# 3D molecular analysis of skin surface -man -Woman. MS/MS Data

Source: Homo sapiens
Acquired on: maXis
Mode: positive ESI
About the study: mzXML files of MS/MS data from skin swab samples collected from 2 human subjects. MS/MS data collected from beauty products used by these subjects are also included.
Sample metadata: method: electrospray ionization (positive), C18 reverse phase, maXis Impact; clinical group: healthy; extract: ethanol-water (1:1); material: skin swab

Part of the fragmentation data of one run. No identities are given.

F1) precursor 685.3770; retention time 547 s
127.040:38 315.007:48 361.220:34 371.170:34 449.295:31 479.895:32 525.932:38 619.527:34 655.564:34 683.439:100

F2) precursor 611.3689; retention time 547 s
139.116:43 173.079:41 270.974:49 301.059:42 430.915:60 456.775:42 472.915:82 474.940:100 542.931:46 609.384:54

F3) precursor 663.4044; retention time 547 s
129.989:55 135.007:53 136.010:58 145.062:53 264.963:51 321.068:54 372.901:51 516.369:73 661.445:100 661.605:55

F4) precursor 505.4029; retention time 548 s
127.155:100 141.168:44 175.137:65 226.951:43 232.903:51 255.265:50 313.314:45 437.230:45 450.988:48 502.333:84

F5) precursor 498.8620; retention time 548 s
78.964:30 90.983:24 154.837:29 217.115:26 226.954:100 270.977:36 292.966:23 294.942:27 362.926:47 425.895:27

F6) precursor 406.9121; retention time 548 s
135.004:58 136.008:25 194.006:24 260.246:17 270.978:100 294.245:16 321.094:19 339.071:16 405.140:20 405.182:21

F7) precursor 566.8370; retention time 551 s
135.010:43 226.954:64 276.121:34 319.033:39 363.930:43 430.916:100 431.923:59 463.778:37 532.364:33 564.507:35

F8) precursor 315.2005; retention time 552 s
132.989:60 139.046:85 145.905:66 175.794:81 183.027:85 209.066:100 301.001:98 306.338:100 313.205:100 313.325:89

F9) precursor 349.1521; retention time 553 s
162.025:75 243.048:100 261.847:61 315.075:98 329.817:75 347.088:55 347.178:86 347.246:86

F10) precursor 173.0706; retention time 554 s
82.012:100 171.064:74

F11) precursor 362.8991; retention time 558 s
158.965:67 226.950:77 227.955:24 294.002:19 359.792:21 360.134:26 360.358:14 361.107:18 361.148:100 361.390:16

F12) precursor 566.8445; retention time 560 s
226.952:74 270.977:21 294.942:29 320.859:21 362.124:20 362.923:100 430.915:44 432.876:21 452.905:20 564.345:25

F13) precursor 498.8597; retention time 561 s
99.114:17 143.011:14 158.966:25 226.951:85 227.948:13 362.926:100 430.915:35 466.390:15 496.793:15 497.228:14

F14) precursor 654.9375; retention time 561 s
129.993:64 244.983:100 297.290:64 315.223:69 451.411:69 485.307:64 542.943:66 586.984:81 651.474:67 652.499:97

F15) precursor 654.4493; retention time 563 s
90.992:60 226.948:100 245.115:53 270.972:51 274.945:53 311.963:46 401.236:53 446.905:55 518.977:73 651.483:66

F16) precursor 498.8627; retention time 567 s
226.953:100 227.956:24 294.947:20 304.980:21 362.930:41 385.174:14 438.258:21 496.332:30 496.811:21 497.267:18

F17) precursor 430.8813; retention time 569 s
90.978:15 158.968:14 226.952:100 274.061:13 294.938:33 294.972:15 298.025:13 311.294:22 362.929:47 429.308:19

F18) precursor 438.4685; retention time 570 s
150.141:68 164.022:100 214.251:85 242.290:83 270.312:83 371.964:74 381.297:79 396.412:74 425.131:74 436.215:66

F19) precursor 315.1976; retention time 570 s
151.121:61 171.105:81 232.023:69 247.022:65 277.213:71 295.078:65 313.106:100 313.162:61 313.210:58 313.360:60

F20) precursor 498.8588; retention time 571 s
158.966:30 200.963:22 226.952:100 251.026:16 296.992:17 362.914:34 430.911:22 468.244:17 492.858:17 497.259:19

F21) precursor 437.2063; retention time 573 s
242.286:78 270.320:86 305.192:78 315.007:81 338.971:60 371.154:69 396.138:100 422.182:72 434.247:60 435.340:69

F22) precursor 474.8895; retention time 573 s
133.987:30 135.007:82 270.976:100 338.969:41 339.001:33 405.160:31 406.953:51 441.258:30 473.096:35 473.341:55

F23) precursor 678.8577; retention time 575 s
133.090:35 200.957:41 217.080:34 226.952:77 270.978:97 474.937:55 542.929:100 676.360:37 676.475:47 677.009:65

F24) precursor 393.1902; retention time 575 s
133.966:60 149.022:56 158.969:54 165.087:78 169.112:48 185.927:57 226.959:61 301.792:62 356.914:68 391.119:100

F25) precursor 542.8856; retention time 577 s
158.965:36 261.149:36 270.977:100 406.954:92 407.969:42 474.943:61 540.280:50 540.339:56 541.302:36 541.352:45

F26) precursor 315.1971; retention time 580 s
135.012:44 215.050:54 245.991:51 271.872:33 272.818:40 280.013:43 296.773:48 313.156:53 313.214:100 313.367:53

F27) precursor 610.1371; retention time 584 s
135.005:56 149.046:65 226.952:42 267.011:42 270.978:90 336.928:48 355.071:100 406.955:50 415.036:51 474.945:44

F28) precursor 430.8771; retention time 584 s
78.072:10 158.965:20 215.996:11 226.953:100 227.958:11 294.943:10 311.292:21 361.250:10 418.160:10 429.332:10

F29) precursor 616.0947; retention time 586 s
135.002:40 225.042:50 294.982:47 574.740:45 579.338:43 613.187:50 613.342:100 613.450:50 613.798:41 614.201:47

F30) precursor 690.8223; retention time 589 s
218.920:54 226.948:77 270.980:64 273.133:55 653.207:54 654.505:100 655.000:89 666.621:71 686.798:62 688.364:71
